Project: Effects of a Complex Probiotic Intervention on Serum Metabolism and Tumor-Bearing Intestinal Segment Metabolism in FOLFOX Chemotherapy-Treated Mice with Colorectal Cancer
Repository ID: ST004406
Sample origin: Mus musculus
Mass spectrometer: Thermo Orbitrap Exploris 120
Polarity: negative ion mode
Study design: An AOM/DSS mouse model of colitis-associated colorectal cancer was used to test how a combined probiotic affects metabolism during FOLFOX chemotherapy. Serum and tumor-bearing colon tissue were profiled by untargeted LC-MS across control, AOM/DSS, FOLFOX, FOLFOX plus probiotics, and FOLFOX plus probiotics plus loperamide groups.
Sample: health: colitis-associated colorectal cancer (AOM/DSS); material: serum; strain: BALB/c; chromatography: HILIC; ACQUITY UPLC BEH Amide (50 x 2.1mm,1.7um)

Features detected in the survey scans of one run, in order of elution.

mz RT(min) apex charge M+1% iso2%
197.957 0.11 2.2e4 - - -
486.875 0.11 2.1e4 - - -
250.028 0.13 2.3e4 - - -
308.896 0.13 2.2e4 - - -
385.828 0.14 2.1e4 - - -
129.019 0.15 3.4e4 - - -
128.010 0.17 2.6e4 - - -
377.235 0.17 2.5e4 - - -
248.972 0.19 2.2e5 - - -
261.042 0.24 8.5e5 - - -
215.996 0.25 1.6e6 - - -
81.953 0.25 6.6e5 - - -
294.004 0.26 1.8e6 - - -
1036.768 0.26 1.5e6 - - -
427.177 0.26 7.8e5 - - -
275.021 0.27 7.3e5 - - -
362.236 0.31 1.9e6 - - -
199.169 0.32 1.5e6 - - -
780.586 0.35 1.7e6 - - -
364.209 0.35 1.2e6 - - -
204.980 0.36 1.9e6 - - -
335.078 0.36 1.3e6 - - -
1084.791 0.37 1.7e6 - - -
70.312 0.37 1.4e6 - - -
599.442 0.37 1.3e6 - - -
419.281 0.37 1.2e6 - - -
79.957 0.37 6.3e5 - - -
182.045 0.38 1.9e6 - - -
525.487 0.38 9.0e5 - - -
73.029 0.39 1.1e6 - - -
133.991 0.41 1.4e6 - - -
327.289 0.42 1.1e6 - - -
285.242 0.42 8.6e5 - - -
501.392 0.43 1.7e6 - - -
765.505 0.43 9.6e5 - - -
445.188 0.43 8.3e5 - - -
749.526 0.43 8.1e5 - - -
861.540 0.43 6.4e5 - - -
219.174 0.43 6.4e5 - - -
833.511 0.43 5.8e5 - - -
